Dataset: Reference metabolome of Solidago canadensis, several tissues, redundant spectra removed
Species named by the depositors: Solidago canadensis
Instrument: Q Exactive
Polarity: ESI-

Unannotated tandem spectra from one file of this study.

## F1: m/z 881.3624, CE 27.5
| m/z | rel. int. |
|---|---|
| 123.0808 | 86 |
| 134.0367 | 603 |
| 137.0238 | 108 |
| 149.0238 | 130 |
| 149.0602 | 168 |
| 150.0317 | 331 |
| 165.0553 | 318 |
| 178.0267 | 338 |
| 193.0504 | 999 |
| 195.0661 | 171 |
| 329.1765 | 395 |
| 341.1037 | 196 |
| 389.1252 | 296 |
| 551.1783 | 105 |

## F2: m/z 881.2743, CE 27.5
| m/z | rel. int. |
|---|---|
| 135.0445 | 38 |
| 151.0031 | 55 |
| 178.9984 | 33 |
| 179.0346 | 32 |
| 191.0559 | 111 |
| 243.0303 | 43 |
| 255.0304 | 135 |
| 271.0254 | 305 |
| 300.0282 | 651 |
| 301.0354 | 311 |
| 353.0918 | 49 |
| 373.1875 | 44 |
| 463.0893 | 999 |
| 464.0924 | 118 |

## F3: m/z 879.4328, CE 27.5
| m/z | rel. int. |
|---|---|
| 61.9871 | 34 |
| 127.0757 | 154 |
| 191.0712 | 112 |
| 205.0868 | 96 |
| 313.1810 | 89 |
| 331.1923 | 563 |
| 332.1945 | 59 |
| 349.2028 | 977 |
| 350.2060 | 81 |
| 529.2247 | 99 |
| 879.4324 | 999 |

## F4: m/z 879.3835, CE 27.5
| m/z | rel. int. |
|---|---|
| 96.9592 | 184 |
| 101.0235 | 86 |
| 134.0367 | 410 |
| 193.0504 | 301 |
| 228.0427 | 77 |
| 256.0381 | 117 |
| 271.0618 | 615 |
| 286.0854 | 444 |
| 301.1087 | 999 |
| 302.1123 | 93 |
| 331.1922 | 346 |
| 385.1301 | 517 |
| 386.1341 | 58 |
| 403.1410 | 63 |

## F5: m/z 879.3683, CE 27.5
| m/z | rel. int. |
|---|---|
| 123.0808 | 109 |
| 134.0367 | 773 |
| 149.0603 | 202 |
| 151.0606 | 56 |
| 160.0161 | 232 |
| 175.0397 | 312 |
| 178.0268 | 90 |
| 191.0713 | 84 |
| 193.0504 | 999 |
| 195.0662 | 67 |
| 205.0869 | 88 |
| 327.1093 | 920 |
| 328.1127 | 67 |
| 329.1765 | 547 |

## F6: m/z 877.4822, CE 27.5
| m/z | rel. int. |
|---|---|
| 69.0334 | 44 |
| 71.0128 | 111 |
| 85.0284 | 32 |
| 87.0077 | 21 |
| 89.0234 | 74 |
| 101.0236 | 79 |
| 113.0237 | 35 |
| 121.0286 | 22 |
| 161.0967 | 24 |
| 179.1076 | 53 |
| 197.1182 | 305 |
| 255.2335 | 383 |
| 256.2370 | 32 |
| 877.4827 | 999 |

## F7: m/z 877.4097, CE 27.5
| m/z | rel. int. |
|---|---|
| 71.0127 | 857 |
| 73.0284 | 823 |
| 83.0128 | 257 |
| 85.0285 | 213 |
| 89.0234 | 156 |
| 101.0235 | 999 |
| 113.0236 | 434 |
| 119.0342 | 138 |
| 143.0343 | 112 |
| 149.0450 | 220 |
| 161.0450 | 518 |
| 221.0667 | 156 |
| 331.1770 | 298 |
| 373.1876 | 400 |

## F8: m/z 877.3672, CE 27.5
| m/z | rel. int. |
|---|---|
| 123.0808 | 103 |
| 134.0366 | 420 |
| 191.0710 | 69 |
| 193.0504 | 313 |
| 205.0869 | 66 |
| 228.0427 | 70 |
| 256.0381 | 120 |
| 271.0617 | 592 |
| 286.0853 | 447 |
| 301.1087 | 999 |
| 302.1123 | 77 |
| 329.1764 | 514 |
| 347.1871 | 129 |
| 385.1300 | 424 |

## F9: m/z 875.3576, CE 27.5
| m/z | rel. int. |
|---|---|
| 71.0127 | 999 |
| 73.0283 | 277 |
| 83.0128 | 127 |
| 85.0284 | 427 |
| 89.0234 | 230 |
| 99.0078 | 136 |
| 101.0235 | 610 |
| 113.0235 | 336 |
| 125.0237 | 102 |
| 161.0450 | 417 |
| 293.0881 | 164 |
| 331.1768 | 837 |
| 373.1875 | 873 |
| 374.1904 | 90 |

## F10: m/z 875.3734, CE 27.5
| m/z | rel. int. |
|---|---|
| 81.0334 | 37 |
| 111.0443 | 35 |
| 125.0237 | 53 |
| 151.0759 | 344 |
| 189.1282 | 65 |
| 195.0661 | 999 |
| 196.0694 | 46 |
| 205.0869 | 49 |
| 219.0662 | 153 |
| 237.0770 | 61 |
| 313.1816 | 274 |
| 357.1199 | 79 |
| 399.1304 | 379 |

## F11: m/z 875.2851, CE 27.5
| m/z | rel. int. |
|---|---|
| 71.0127 | 79 |
| 85.0285 | 41 |
| 101.0234 | 64 |
| 125.0237 | 51 |
| 151.0759 | 286 |
| 161.0449 | 37 |
| 195.0660 | 999 |
| 196.0695 | 47 |
| 219.0663 | 157 |
| 237.0771 | 69 |
| 269.1037 | 86 |
| 311.1141 | 83 |
| 357.1198 | 758 |
| 358.1232 | 66 |

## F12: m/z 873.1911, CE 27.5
| m/z | rel. int. |
|---|---|
| 199.0400 | 60 |
| 243.0303 | 36 |
| 271.0254 | 422 |
| 299.0204 | 999 |
| 300.0238 | 72 |

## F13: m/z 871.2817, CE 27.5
| m/z | rel. int. |
|---|---|
| 72.9920 | 233 |
| 78.9579 | 87 |
| 119.0495 | 999 |
| 121.0288 | 203 |
| 153.0552 | 124 |
| 163.0396 | 550 |
| 182.0218 | 170 |
| 183.0295 | 106 |
| 191.0560 | 61 |
| 197.0454 | 304 |
| 439.1255 | 269 |
| 457.1358 | 63 |
| 637.1789 | 800 |
| 638.1819 | 116 |

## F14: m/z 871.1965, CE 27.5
| m/z | rel. int. |
|---|---|
| 183.0296 | 33 |
| 191.0558 | 43 |
| 243.0514 | 999 |
| 244.0549 | 49 |

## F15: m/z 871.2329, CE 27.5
| m/z | rel. int. |
|---|---|
| 85.0284 | 41 |
| 135.0445 | 399 |
| 161.0239 | 48 |
| 173.0450 | 43 |
| 179.0346 | 475 |
| 191.0558 | 901 |
| 192.0594 | 33 |
| 353.0884 | 999 |
| 354.0916 | 72 |
| 515.1207 | 77 |

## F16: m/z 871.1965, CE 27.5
| m/z | rel. int. |
|---|---|
| 183.0296 | 33 |
| 191.0558 | 43 |
| 243.0514 | 999 |
| 244.0549 | 49 |

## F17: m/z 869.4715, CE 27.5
| m/z | rel. int. |
|---|---|
| 71.0127 | 39 |
| 189.1283 | 184 |
| 191.0710 | 40 |
| 205.0869 | 122 |
| 313.1817 | 999 |
| 314.1850 | 96 |
| 315.1971 | 31 |
| 331.1922 | 126 |
| 333.2081 | 37 |

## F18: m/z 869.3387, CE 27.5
| m/z | rel. int. |
|---|---|
| 125.0237 | 62 |
| 151.0759 | 337 |
| 195.0660 | 999 |
| 196.0695 | 46 |
| 219.0663 | 183 |
| 237.0769 | 73 |
| 313.1815 | 77 |
| 357.1198 | 599 |
| 358.1231 | 46 |
| 671.3087 | 50 |

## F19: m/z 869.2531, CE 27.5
| m/z | rel. int. |
|---|---|
| 85.0284 | 86 |
| 93.0336 | 37 |
| 191.0558 | 999 |
| 192.0592 | 41 |

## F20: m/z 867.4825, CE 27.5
| m/z | rel. int. |
|---|---|
| 78.9579 | 526 |
| 96.9687 | 67 |
| 152.9953 | 999 |
| 171.0060 | 39 |
| 433.2370 | 356 |
| 434.2400 | 35 |

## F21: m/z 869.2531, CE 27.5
| m/z | rel. int. |
|---|---|
| 85.0284 | 86 |
| 93.0336 | 37 |
| 191.0558 | 999 |
| 192.0592 | 41 |

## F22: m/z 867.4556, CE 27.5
| m/z | rel. int. |
|---|---|
| 97.0285 | 98 |
| 127.0757 | 36 |
| 189.1282 | 193 |
| 191.0710 | 43 |
| 205.0868 | 136 |
| 269.1918 | 49 |
| 313.1815 | 999 |
| 314.1850 | 90 |
| 331.1921 | 528 |
| 332.1957 | 46 |
| 355.1920 | 45 |
| 373.2022 | 34 |

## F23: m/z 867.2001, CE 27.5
| m/z | rel. int. |
|---|---|
| 93.0336 | 71 |
| 135.0444 | 74 |
| 161.0239 | 54 |
| 179.0348 | 47 |
| 191.0559 | 317 |
| 267.0668 | 101 |
| 295.0617 | 103 |
| 321.0412 | 61 |
| 339.0517 | 741 |
| 340.0552 | 61 |
| 495.0942 | 75 |
| 513.1049 | 999 |
| 514.1083 | 131 |
| 675.1365 | 179 |

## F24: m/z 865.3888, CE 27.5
| m/z | rel. int. |
|---|---|
| 85.0284 | 45 |
| 132.0210 | 34 |
| 133.0290 | 31 |
| 134.0367 | 483 |
| 149.0603 | 202 |
| 160.0161 | 313 |
| 175.0397 | 440 |
| 191.0712 | 65 |
| 193.0504 | 558 |
| 205.0868 | 48 |
| 311.1144 | 999 |
| 312.1177 | 71 |
| 331.1922 | 592 |
| 332.1956 | 60 |

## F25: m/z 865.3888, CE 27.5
| m/z | rel. int. |
|---|---|
| 85.0284 | 52 |
| 132.0211 | 42 |
| 133.0290 | 34 |
| 134.0367 | 579 |
| 149.0603 | 201 |
| 160.0161 | 383 |
| 175.0397 | 457 |
| 191.0710 | 123 |
| 193.0504 | 560 |
| 205.0869 | 80 |
| 311.1144 | 999 |
| 312.1177 | 81 |
| 331.1922 | 706 |
| 332.1958 | 74 |

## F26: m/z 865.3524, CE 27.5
| m/z | rel. int. |
|---|---|
| 71.0127 | 104 |
| 87.0078 | 105 |
| 105.0184 | 548 |
| 129.0187 | 176 |
| 134.0367 | 659 |
| 137.0238 | 103 |
| 147.0294 | 91 |
| 149.0603 | 231 |
| 177.0401 | 267 |
| 178.0268 | 402 |
| 193.0504 | 999 |
| 331.1923 | 270 |
| 353.0886 | 185 |
| 865.3519 | 624 |

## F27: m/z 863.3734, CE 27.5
| m/z | rel. int. |
|---|---|
| 71.0127 | 40 |
| 134.0367 | 639 |
| 149.0603 | 167 |
| 151.0606 | 40 |
| 160.0161 | 177 |
| 175.0397 | 214 |
| 178.0268 | 101 |
| 189.1283 | 137 |
| 193.0504 | 723 |
| 205.0870 | 99 |
| 313.1817 | 999 |
| 314.1851 | 101 |
| 327.1093 | 528 |
| 625.3036 | 36 |

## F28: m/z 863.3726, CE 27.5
| m/z | rel. int. |
|---|---|
| 85.0285 | 43 |
| 123.0808 | 72 |
| 134.0367 | 460 |
| 135.0656 | 33 |
| 149.0603 | 181 |
| 160.0161 | 273 |
| 175.0397 | 376 |
| 191.0714 | 49 |
| 193.0504 | 483 |
| 205.0869 | 50 |
| 311.1143 | 999 |
| 312.1177 | 83 |
| 329.1765 | 366 |
| 330.1802 | 40 |

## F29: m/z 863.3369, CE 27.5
| m/z | rel. int. |
|---|---|
| 71.0127 | 130 |
| 87.0077 | 133 |
| 105.0185 | 637 |
| 129.0187 | 188 |
| 134.0367 | 658 |
| 137.0238 | 105 |
| 149.0603 | 224 |
| 177.0401 | 286 |
| 178.0269 | 362 |
| 191.0559 | 110 |
| 193.0504 | 999 |
| 329.1767 | 286 |
| 353.0887 | 221 |
| 863.3368 | 689 |

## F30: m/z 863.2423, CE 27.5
| m/z | rel. int. |
|---|---|
| 199.0399 | 55 |
| 271.0254 | 403 |
| 272.0287 | 34 |
| 299.0203 | 999 |
| 300.0239 | 93 |

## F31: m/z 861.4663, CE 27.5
| m/z | rel. int. |
|---|---|
| 97.0286 | 36 |
| 127.0757 | 239 |
| 191.0711 | 129 |
| 205.0870 | 113 |
| 313.1819 | 89 |
| 331.1922 | 535 |
| 332.1957 | 51 |
| 349.2028 | 999 |
| 350.2061 | 103 |

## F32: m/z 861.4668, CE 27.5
| m/z | rel. int. |
|---|---|
| 127.0758 | 188 |
| 191.0710 | 103 |
| 205.0870 | 92 |
| 313.1821 | 74 |
| 331.1924 | 514 |
| 332.1958 | 50 |
| 349.2030 | 999 |
| 350.2065 | 101 |

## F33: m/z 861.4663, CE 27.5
| m/z | rel. int. |
|---|---|
| 97.0286 | 47 |
| 127.0757 | 167 |
| 191.0712 | 107 |
| 205.0870 | 80 |
| 313.1818 | 108 |
| 331.1922 | 512 |
| 332.1956 | 55 |
| 349.2028 | 999 |
| 350.2061 | 106 |

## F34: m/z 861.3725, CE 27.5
| m/z | rel. int. |
|---|---|
| 134.0366 | 382 |
| 189.1282 | 43 |
| 193.0503 | 313 |
| 205.0869 | 38 |
| 228.0427 | 76 |
| 256.0381 | 121 |
| 271.0617 | 582 |
| 272.0654 | 38 |
| 286.0853 | 422 |
| 301.1087 | 999 |
| 302.1122 | 73 |
| 313.1817 | 281 |
| 385.1301 | 446 |
| 386.1340 | 45 |

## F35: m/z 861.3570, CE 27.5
| m/z | rel. int. |
|---|---|
| 67.0178 | 63 |
| 71.0127 | 88 |
| 85.0284 | 102 |
| 87.0077 | 112 |
| 93.0336 | 472 |
| 111.0443 | 66 |
| 134.0367 | 160 |
| 173.0452 | 135 |
| 178.0267 | 94 |
| 191.0558 | 999 |
| 193.0503 | 199 |
| 367.1039 | 67 |
| 415.2352 | 105 |
| 861.3564 | 565 |

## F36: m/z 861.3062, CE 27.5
| m/z | rel. int. |
|---|---|
| 181.0504 | 514 |
| 196.0740 | 505 |
| 211.0976 | 999 |
| 212.1010 | 55 |
| 401.1464 | 53 |

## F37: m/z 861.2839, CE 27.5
| m/z | rel. int. |
|---|---|
| 67.0178 | 116 |
| 87.0077 | 155 |
| 93.0336 | 775 |
| 134.0367 | 162 |
| 148.0524 | 935 |
| 149.0557 | 171 |
| 162.0318 | 124 |
| 163.0760 | 982 |
| 164.0793 | 192 |
| 173.0452 | 366 |
| 191.0559 | 164 |
| 275.0932 | 316 |
| 449.1464 | 999 |
| 450.1498 | 121 |

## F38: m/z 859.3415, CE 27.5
| m/z | rel. int. |
|---|---|
| 67.0177 | 63 |
| 85.0284 | 77 |
| 87.0077 | 107 |
| 93.0336 | 474 |
| 111.0443 | 65 |
| 134.0366 | 190 |
| 149.0602 | 56 |
| 173.0451 | 142 |
| 178.0266 | 91 |
| 191.0558 | 999 |
| 193.0504 | 201 |
| 367.1042 | 65 |
| 529.1568 | 67 |
| 859.3411 | 445 |

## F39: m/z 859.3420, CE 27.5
| m/z | rel. int. |
|---|---|
| 133.0289 | 293 |
| 135.0446 | 124 |
| 151.0760 | 67 |
| 161.0240 | 999 |
| 162.0274 | 43 |
| 179.0347 | 92 |
| 195.0663 | 219 |
| 219.0663 | 36 |
| 357.1207 | 35 |
| 683.3090 | 508 |
| 684.3126 | 91 |
| 689.3197 | 83 |
| 815.3519 | 144 |
| 816.3538 | 36 |

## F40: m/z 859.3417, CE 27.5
| m/z | rel. int. |
|---|---|
| 67.0178 | 169 |
| 71.0127 | 68 |
| 87.0078 | 161 |
| 93.0336 | 999 |
| 111.0443 | 133 |
| 134.0367 | 160 |
| 163.0397 | 65 |
| 173.0451 | 369 |
| 191.0559 | 784 |
| 193.0503 | 182 |
| 193.0868 | 94 |
| 327.1094 | 105 |
| 367.1039 | 66 |
| 859.3413 | 530 |

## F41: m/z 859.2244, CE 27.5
| m/z | rel. int. |
|---|---|
| 151.0031 | 116 |
| 161.0238 | 72 |
| 178.9984 | 53 |
| 243.0303 | 45 |
| 255.0301 | 162 |
| 271.0253 | 325 |
| 272.0302 | 33 |
| 300.0281 | 741 |
| 301.0355 | 457 |
| 302.0389 | 38 |
| 463.0893 | 240 |
| 625.1210 | 999 |
| 626.1243 | 169 |

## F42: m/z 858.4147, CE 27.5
| m/z | rel. int. |
|---|---|
| 61.9872 | 999 |
| 71.0127 | 263 |
| 85.0284 | 333 |
| 89.0234 | 97 |
| 95.0129 | 137 |
| 113.0236 | 668 |
| 161.0450 | 95 |
| 439.3225 | 72 |
| 795.4193 | 667 |
| 796.4226 | 154 |

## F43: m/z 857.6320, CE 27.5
| m/z | rel. int. |
|---|---|
| 455.3539 | 999 |
| 456.3575 | 153 |

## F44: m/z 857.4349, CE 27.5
| m/z | rel. int. |
|---|---|
| 71.0491 | 203 |
| 97.0286 | 53 |
| 123.0808 | 125 |
| 127.0758 | 87 |
| 189.0919 | 224 |
| 191.0711 | 48 |
| 205.0869 | 49 |
| 219.1392 | 41 |
| 245.1187 | 49 |
| 263.1294 | 83 |
| 303.1975 | 47 |
| 329.1766 | 239 |
| 347.1871 | 999 |
| 348.1905 | 97 |

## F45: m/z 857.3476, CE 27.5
| m/z | rel. int. |
|---|---|
| 148.0525 | 998 |
| 149.0556 | 50 |
| 163.0760 | 999 |
| 164.0794 | 52 |
| 445.2100 | 40 |

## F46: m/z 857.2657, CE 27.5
| m/z | rel. int. |
|---|---|
| 78.9579 | 277 |
| 96.9687 | 206 |
| 233.0950 | 296 |
| 243.0303 | 173 |
| 255.0303 | 121 |
| 271.0253 | 291 |
| 272.0316 | 40 |
| 285.0415 | 48 |
| 299.0205 | 278 |
| 300.0279 | 247 |
| 314.0440 | 270 |
| 315.0517 | 542 |
| 623.1631 | 999 |
| 624.1666 | 150 |

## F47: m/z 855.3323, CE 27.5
| m/z | rel. int. |
|---|---|
| 71.0127 | 379 |
| 75.0077 | 293 |
| 85.0285 | 382 |
| 99.0079 | 325 |
| 113.0236 | 396 |
| 161.0240 | 327 |
| 176.0476 | 186 |
| 179.0347 | 594 |
| 194.0583 | 481 |
| 209.0819 | 337 |
| 267.0728 | 333 |
| 483.1885 | 273 |
| 645.2416 | 218 |
| 855.3309 | 999 |

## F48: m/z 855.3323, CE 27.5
| m/z | rel. int. |
|---|---|
| 71.0127 | 379 |
| 75.0077 | 293 |
| 85.0285 | 382 |
| 99.0079 | 325 |
| 113.0236 | 396 |
| 161.0240 | 327 |
| 176.0476 | 186 |
| 179.0347 | 594 |
| 194.0583 | 481 |
| 209.0819 | 337 |
| 267.0728 | 333 |
| 483.1885 | 273 |
| 645.2416 | 218 |
| 855.3309 | 999 |

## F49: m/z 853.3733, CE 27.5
| m/z | rel. int. |
|---|---|
| 71.0127 | 588 |
| 73.0284 | 379 |
| 83.0128 | 126 |
| 85.0284 | 160 |
| 89.0234 | 305 |
| 101.0235 | 492 |
| 113.0236 | 250 |
| 119.0342 | 131 |
| 161.0450 | 214 |
| 187.1337 | 140 |
| 331.1769 | 504 |
| 349.1873 | 651 |
| 391.1982 | 999 |
| 392.2012 | 106 |

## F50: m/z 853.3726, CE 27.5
| m/z | rel. int. |
|---|---|
| 71.0127 | 559 |
| 73.0283 | 301 |
| 78.9579 | 327 |
| 101.0235 | 435 |
| 113.0236 | 256 |
| 135.0445 | 223 |
| 161.0240 | 497 |
| 191.0558 | 620 |
| 195.0661 | 270 |
| 233.0949 | 407 |
| 243.0513 | 298 |
| 331.1767 | 682 |
| 349.1872 | 448 |
| 391.1980 | 999 |

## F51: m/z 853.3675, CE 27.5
| m/z | rel. int. |
|---|---|
| 96.9922 | 47 |
| 123.0444 | 108 |
| 134.0367 | 86 |
| 147.0446 | 47 |
| 159.0447 | 42 |
| 193.0504 | 50 |
| 235.0767 | 107 |
| 236.0840 | 46 |
| 237.0922 | 39 |
| 264.0797 | 120 |
| 279.1035 | 80 |
| 323.0929 | 40 |
| 341.1037 | 999 |
| 342.1070 | 95 |

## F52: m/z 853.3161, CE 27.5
| m/z | rel. int. |
|---|---|
| 71.0127 | 561 |
| 75.0077 | 375 |
| 85.0285 | 567 |
| 87.0077 | 204 |
| 99.0079 | 279 |
| 113.0237 | 674 |
| 161.0240 | 306 |
| 179.0347 | 540 |
| 194.0584 | 445 |
| 205.1234 | 271 |
| 209.0821 | 309 |
| 249.0622 | 250 |
| 267.0729 | 999 |
| 853.3156 | 842 |

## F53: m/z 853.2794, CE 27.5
| m/z | rel. int. |
|---|---|
| 71.0127 | 34 |
| 243.0513 | 999 |
| 244.0549 | 45 |
| 331.1769 | 56 |

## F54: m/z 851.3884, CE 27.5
| m/z | rel. int. |
|---|---|
| 136.0159 | 116 |
| 151.0395 | 135 |
| 189.1283 | 44 |
| 191.0711 | 251 |
| 205.0869 | 201 |
| 313.1817 | 165 |
| 331.1922 | 999 |
| 332.1956 | 111 |
| 349.2026 | 39 |
| 357.1352 | 113 |

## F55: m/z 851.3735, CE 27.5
| m/z | rel. int. |
|---|---|
| 59.0127 | 96 |
| 133.0289 | 47 |
| 134.0367 | 408 |
| 149.0603 | 178 |
| 160.0162 | 290 |
| 175.0397 | 409 |
| 191.0714 | 57 |
| 193.0505 | 402 |
| 205.0870 | 43 |
| 282.0750 | 38 |
| 297.0988 | 999 |
| 298.1022 | 59 |
| 331.1923 | 504 |
| 332.1956 | 44 |

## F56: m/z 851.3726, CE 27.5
| m/z | rel. int. |
|---|---|
| 81.0335 | 39 |
| 111.0442 | 33 |
| 125.0237 | 56 |
| 151.0759 | 292 |
| 195.0661 | 999 |
| 196.0695 | 47 |
| 219.0663 | 82 |
| 237.0771 | 31 |
| 331.1923 | 94 |
| 357.1199 | 233 |
| 493.2452 | 61 |

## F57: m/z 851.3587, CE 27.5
| m/z | rel. int. |
|---|---|
| 59.0127 | 999 |
| 71.0127 | 137 |
| 73.0284 | 57 |
| 85.0285 | 48 |
| 89.0234 | 56 |
| 101.0235 | 98 |
| 113.0236 | 62 |
| 271.0256 | 50 |
| 300.0281 | 115 |
| 329.1611 | 64 |
| 347.1718 | 71 |
| 373.1875 | 104 |
| 389.1826 | 147 |
| 433.0784 | 128 |

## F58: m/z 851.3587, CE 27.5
| m/z | rel. int. |
|---|---|
| 59.0127 | 999 |
| 71.0127 | 137 |
| 73.0284 | 57 |
| 85.0285 | 48 |
| 89.0234 | 56 |
| 101.0235 | 98 |
| 113.0236 | 62 |
| 271.0256 | 50 |
| 300.0281 | 115 |
| 329.1611 | 64 |
| 347.1718 | 71 |
| 373.1875 | 104 |
| 389.1826 | 147 |
| 433.0784 | 128 |

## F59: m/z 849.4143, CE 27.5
| m/z | rel. int. |
|---|---|
| 59.0127 | 999 |
| 71.0127 | 119 |
| 73.0284 | 37 |
| 85.0284 | 53 |
| 89.0234 | 51 |
| 101.0235 | 79 |
| 113.0236 | 44 |
| 161.0450 | 41 |
| 315.1819 | 102 |
| 357.1927 | 75 |
| 447.2247 | 58 |

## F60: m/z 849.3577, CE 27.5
| m/z | rel. int. |
|---|---|
| 59.0127 | 62 |
| 123.0808 | 72 |
| 133.0289 | 55 |
| 134.0367 | 410 |
| 149.0603 | 168 |
| 160.0161 | 287 |
| 175.0397 | 400 |
| 191.0715 | 52 |
| 193.0505 | 403 |
| 205.0869 | 48 |
| 297.0987 | 999 |
| 298.1019 | 71 |
| 329.1766 | 323 |
| 330.1801 | 34 |

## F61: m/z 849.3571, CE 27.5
| m/z | rel. int. |
|---|---|
| 123.0808 | 121 |
| 125.0237 | 56 |
| 151.0759 | 329 |
| 191.0711 | 101 |
| 195.0661 | 999 |
| 196.0695 | 52 |
| 205.0869 | 83 |
| 219.0663 | 179 |
| 237.0770 | 68 |
| 329.1764 | 513 |
| 330.1798 | 58 |
| 357.1198 | 396 |
| 358.1230 | 37 |
| 687.3038 | 58 |

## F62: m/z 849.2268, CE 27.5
| m/z | rel. int. |
|---|---|
| 199.0400 | 68 |
| 227.0349 | 31 |
| 243.0302 | 34 |
| 271.0253 | 439 |
| 272.0288 | 34 |
| 299.0202 | 999 |
| 300.0237 | 78 |
| 549.1987 | 32 |

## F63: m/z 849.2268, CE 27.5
| m/z | rel. int. |
|---|---|
| 199.0400 | 68 |
| 227.0349 | 31 |
| 243.0302 | 34 |
| 271.0253 | 439 |
| 272.0288 | 34 |
| 299.0202 | 999 |
| 300.0237 | 78 |
| 549.1987 | 32 |

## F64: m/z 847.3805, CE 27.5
| m/z | rel. int. |
|---|---|
| 59.0126 | 148 |
| 134.0367 | 513 |
| 149.0603 | 208 |
| 160.0161 | 328 |
| 175.0397 | 451 |
| 189.1283 | 83 |
| 193.0504 | 588 |
| 241.0508 | 158 |
| 256.0746 | 98 |
| 271.0981 | 237 |
| 311.1143 | 999 |
| 312.1176 | 77 |
| 313.1816 | 562 |
| 347.1869 | 121 |

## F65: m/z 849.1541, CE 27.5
| m/z | rel. int. |
|---|---|
| 61.9872 | 140 |
| 241.0145 | 71 |
| 242.0222 | 178 |
| 243.0299 | 91 |
| 245.0095 | 60 |
| 270.0176 | 210 |
| 271.0251 | 152 |
| 285.0412 | 100 |
| 298.0126 | 61 |
| 299.0203 | 99 |
| 300.0281 | 84 |
| 313.0361 | 999 |
| 314.0423 | 197 |
| 315.0516 | 208 |

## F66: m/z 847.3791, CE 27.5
| m/z | rel. int. |
|---|---|
| 59.0127 | 140 |
| 85.0285 | 43 |
| 134.0367 | 495 |
| 149.0603 | 191 |
| 160.0161 | 319 |
| 175.0397 | 388 |
| 189.1283 | 80 |
| 193.0504 | 542 |
| 205.0869 | 54 |
| 271.0982 | 71 |
| 311.1143 | 999 |
| 312.1176 | 71 |
| 313.1817 | 554 |
| 314.1849 | 52 |

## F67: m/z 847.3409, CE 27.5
| m/z | rel. int. |
|---|---|
| 85.0284 | 68 |
| 93.0336 | 48 |
| 124.0158 | 36 |
| 134.0368 | 37 |
| 135.0445 | 648 |
| 151.0396 | 72 |
| 161.0239 | 43 |
| 179.0346 | 152 |
| 191.0558 | 999 |
| 352.0804 | 46 |
| 353.0882 | 200 |
| 493.2242 | 62 |
| 685.2879 | 174 |
| 847.3409 | 129 |

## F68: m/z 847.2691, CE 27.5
| m/z | rel. int. |
|---|---|
| 93.0336 | 136 |
| 119.0495 | 215 |
| 143.0497 | 115 |
| 163.0396 | 172 |
| 211.0764 | 38 |
| 237.0926 | 37 |
| 265.0875 | 128 |
| 309.0774 | 35 |
| 327.0881 | 999 |
| 328.0915 | 82 |

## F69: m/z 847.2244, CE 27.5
| m/z | rel. int. |
|---|---|
| 59.0127 | 37 |
| 78.9579 | 47 |
| 119.0495 | 157 |
| 133.0288 | 461 |
| 135.0445 | 486 |
| 145.0289 | 95 |
| 159.0447 | 55 |
| 161.0239 | 999 |
| 162.0273 | 44 |
| 163.0396 | 133 |
| 179.0347 | 342 |
| 423.0940 | 35 |
| 569.1313 | 835 |
| 570.1348 | 131 |

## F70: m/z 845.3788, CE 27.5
| m/z | rel. int. |
|---|---|
| 59.0127 | 238 |
| 71.0127 | 244 |
| 85.0284 | 242 |
| 89.0234 | 114 |
| 113.0236 | 214 |
| 119.0495 | 999 |
| 145.0289 | 611 |
| 191.0557 | 152 |
| 665.3002 | 139 |
| 748.8376 | 307 |
| 785.3572 | 571 |
| 786.3638 | 166 |
| 814.8592 | 302 |
| 815.3620 | 124 |

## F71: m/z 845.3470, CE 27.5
| m/z | rel. int. |
|---|---|
| 59.0127 | 999 |
| 71.0127 | 211 |
| 73.0284 | 131 |
| 89.0234 | 96 |
| 99.0442 | 632 |
| 101.0235 | 351 |
| 113.0236 | 106 |
| 123.0446 | 61 |
| 125.0237 | 266 |
| 143.0343 | 75 |
| 161.0451 | 134 |
| 373.1879 | 80 |
| 427.1617 | 577 |
| 428.1651 | 63 |

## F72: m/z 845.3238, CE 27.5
| m/z | rel. int. |
|---|---|
| 59.0126 | 91 |
| 71.0127 | 50 |
| 85.0284 | 159 |
| 93.0335 | 72 |
| 133.0287 | 174 |
| 135.0444 | 175 |
| 161.0238 | 712 |
| 179.0345 | 84 |
| 191.0557 | 999 |
| 433.1510 | 67 |
| 515.1412 | 62 |
| 653.2614 | 507 |
| 654.2651 | 106 |
| 845.3255 | 246 |

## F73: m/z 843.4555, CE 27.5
| m/z | rel. int. |
|---|---|
| 59.0127 | 208 |
| 71.0127 | 166 |
| 97.0285 | 185 |
| 127.0758 | 312 |
| 191.0711 | 212 |
| 205.0868 | 179 |
| 313.1820 | 166 |
| 331.1923 | 943 |
| 332.1959 | 117 |
| 349.2027 | 158 |
| 493.2449 | 156 |
| 511.2561 | 999 |
| 512.2601 | 151 |
| 843.4554 | 254 |

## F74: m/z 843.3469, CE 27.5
| m/z | rel. int. |
|---|---|
| 61.9872 | 150 |
| 67.0178 | 82 |
| 71.0127 | 80 |
| 85.0285 | 104 |
| 87.0078 | 129 |
| 93.0336 | 579 |
| 134.0367 | 217 |
| 173.0452 | 137 |
| 178.0269 | 110 |
| 191.0559 | 999 |
| 193.0504 | 229 |
| 782.4802 | 81 |
| 783.4822 | 73 |
| 843.3462 | 553 |

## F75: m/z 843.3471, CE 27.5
| m/z | rel. int. |
|---|---|
| 60.9920 | 57 |
| 67.0178 | 159 |
| 69.0336 | 45 |
| 71.0127 | 78 |
| 85.0285 | 70 |
| 87.0078 | 171 |
| 93.0336 | 999 |
| 111.0444 | 115 |
| 134.0367 | 126 |
| 173.0452 | 368 |
| 178.0266 | 75 |
| 191.0559 | 467 |
| 193.0505 | 146 |
| 843.3465 | 454 |

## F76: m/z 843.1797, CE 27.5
| m/z | rel. int. |
|---|---|
| 134.0367 | 45 |
| 193.0504 | 44 |
| 214.0271 | 33 |
| 241.0145 | 84 |
| 242.0221 | 183 |
| 245.0094 | 79 |
| 270.0175 | 209 |
| 285.0412 | 72 |
| 298.0124 | 62 |
| 313.0360 | 999 |
| 314.0399 | 88 |

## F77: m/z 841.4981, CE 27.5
| m/z | rel. int. |
|---|---|
| 59.0127 | 251 |
| 71.0127 | 288 |
| 73.0284 | 60 |
| 83.0127 | 52 |
| 85.0284 | 137 |
| 87.0078 | 61 |
| 89.0235 | 113 |
| 95.0129 | 33 |
| 101.0235 | 239 |
| 113.0236 | 150 |
| 161.0452 | 58 |
| 167.0344 | 36 |
| 781.4764 | 999 |
| 782.4800 | 228 |

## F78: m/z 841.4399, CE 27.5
| m/z | rel. int. |
|---|---|
| 59.0127 | 214 |
| 71.0127 | 132 |
| 89.0234 | 102 |
| 97.0286 | 174 |
| 123.0808 | 228 |
| 127.0758 | 272 |
| 191.0709 | 148 |
| 205.0871 | 188 |
| 313.1818 | 113 |
| 329.1766 | 916 |
| 493.2459 | 128 |
| 511.2561 | 999 |
| 512.2600 | 131 |
| 841.4397 | 251 |

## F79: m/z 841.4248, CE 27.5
| m/z | rel. int. |
|---|---|
| 59.0127 | 147 |
| 71.0127 | 254 |
| 72.9920 | 43 |
| 73.0285 | 51 |
| 75.0077 | 277 |
| 78.9579 | 47 |
| 85.0285 | 319 |
| 87.0077 | 61 |
| 89.0234 | 39 |
| 99.0078 | 81 |
| 101.0235 | 87 |
| 113.0236 | 246 |
| 607.2013 | 38 |
| 841.4249 | 999 |

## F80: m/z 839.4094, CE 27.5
| m/z | rel. int. |
|---|---|
| 81.0335 | 37 |
| 96.9592 | 120 |
| 125.0237 | 60 |
| 151.0759 | 324 |
| 195.0661 | 999 |
| 196.0695 | 42 |
| 219.0665 | 103 |
| 237.0773 | 41 |
| 253.0927 | 64 |
| 277.2179 | 174 |
| 343.2140 | 114 |
| 357.1199 | 104 |
| 617.3348 | 328 |
| 618.3372 | 66 |

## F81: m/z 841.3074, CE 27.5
| m/z | rel. int. |
|---|---|
| 59.0127 | 999 |
| 71.0127 | 524 |
| 73.0284 | 537 |
| 83.0128 | 198 |
| 85.0285 | 114 |
| 89.0234 | 137 |
| 101.0235 | 607 |
| 113.0236 | 273 |
| 149.0451 | 149 |
| 161.0451 | 258 |
| 190.0632 | 107 |
| 341.1401 | 403 |
| 503.1936 | 414 |
| 563.2151 | 343 |

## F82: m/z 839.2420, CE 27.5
| m/z | rel. int. |
|---|---|
| 85.0285 | 107 |
| 87.0077 | 39 |
| 93.0336 | 188 |
| 111.0443 | 38 |
| 119.0495 | 83 |
| 121.0288 | 65 |
| 163.0395 | 60 |
| 173.0453 | 112 |
| 191.0559 | 999 |
| 192.0594 | 36 |
| 327.0884 | 139 |
| 501.1415 | 321 |
| 502.1458 | 40 |
| 839.2432 | 67 |

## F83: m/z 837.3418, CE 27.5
| m/z | rel. int. |
|---|---|
| 59.0126 | 999 |
| 71.0127 | 205 |
| 73.0284 | 90 |
| 85.0283 | 71 |
| 89.0234 | 79 |
| 101.0235 | 141 |
| 113.0236 | 114 |
| 161.0451 | 55 |
| 187.1334 | 68 |
| 331.1771 | 267 |
| 349.1873 | 118 |
| 387.1663 | 72 |
| 391.1982 | 474 |
| 392.2017 | 49 |

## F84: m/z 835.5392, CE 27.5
| m/z | rel. int. |
|---|---|
| 69.0334 | 32 |
| 83.0492 | 33 |
| 99.0442 | 175 |
| 317.2129 | 71 |
| 417.2655 | 999 |
| 418.2690 | 125 |

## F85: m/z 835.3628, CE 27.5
| m/z | rel. int. |
|---|---|
| 59.0126 | 999 |
| 71.0127 | 288 |
| 73.0284 | 386 |
| 83.0128 | 116 |
| 89.0234 | 103 |
| 101.0235 | 379 |
| 113.0236 | 129 |
| 119.0342 | 62 |
| 143.0344 | 46 |
| 149.0450 | 96 |
| 161.0450 | 161 |
| 221.0665 | 51 |
| 331.1769 | 57 |
| 373.1876 | 141 |

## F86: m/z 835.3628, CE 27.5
| m/z | rel. int. |
|---|---|
| 59.0127 | 999 |
| 71.0127 | 89 |
| 73.0284 | 31 |
| 85.0285 | 47 |
| 101.0235 | 75 |
| 113.0236 | 38 |
| 134.0367 | 40 |
| 161.0451 | 67 |
| 193.0505 | 61 |
| 331.1769 | 117 |
| 373.1876 | 283 |

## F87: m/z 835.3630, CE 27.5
| m/z | rel. int. |
|---|---|
| 59.0127 | 999 |
| 71.0127 | 72 |
| 101.0235 | 46 |
| 113.0236 | 38 |
| 373.1876 | 82 |

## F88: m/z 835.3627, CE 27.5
| m/z | rel. int. |
|---|---|
| 59.0126 | 999 |
| 71.0127 | 117 |
| 73.0284 | 50 |
| 85.0285 | 49 |
| 101.0235 | 81 |
| 113.0236 | 51 |
| 161.0450 | 47 |
| 331.1768 | 75 |
| 373.1876 | 69 |

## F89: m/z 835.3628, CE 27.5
| m/z | rel. int. |
|---|---|
| 59.0126 | 999 |
| 71.0127 | 152 |
| 73.0283 | 63 |
| 85.0285 | 61 |
| 89.0234 | 37 |
| 101.0235 | 118 |
| 113.0236 | 63 |
| 161.0449 | 61 |
| 313.1666 | 78 |
| 331.1769 | 166 |
| 373.1877 | 235 |

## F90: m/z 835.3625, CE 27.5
| m/z | rel. int. |
|---|---|
| 59.0126 | 999 |
| 71.0127 | 121 |
| 73.0284 | 42 |
| 85.0284 | 51 |
| 89.0234 | 35 |
| 101.0235 | 101 |
| 113.0235 | 54 |
| 161.0451 | 68 |
| 331.1768 | 136 |
| 373.1873 | 303 |

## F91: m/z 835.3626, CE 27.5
| m/z | rel. int. |
|---|---|
| 59.0126 | 999 |
| 71.0127 | 158 |
| 73.0283 | 145 |
| 83.0128 | 42 |
| 85.0284 | 46 |
| 101.0234 | 172 |
| 113.0235 | 74 |
| 161.0450 | 87 |
| 331.1768 | 87 |
| 373.1875 | 101 |
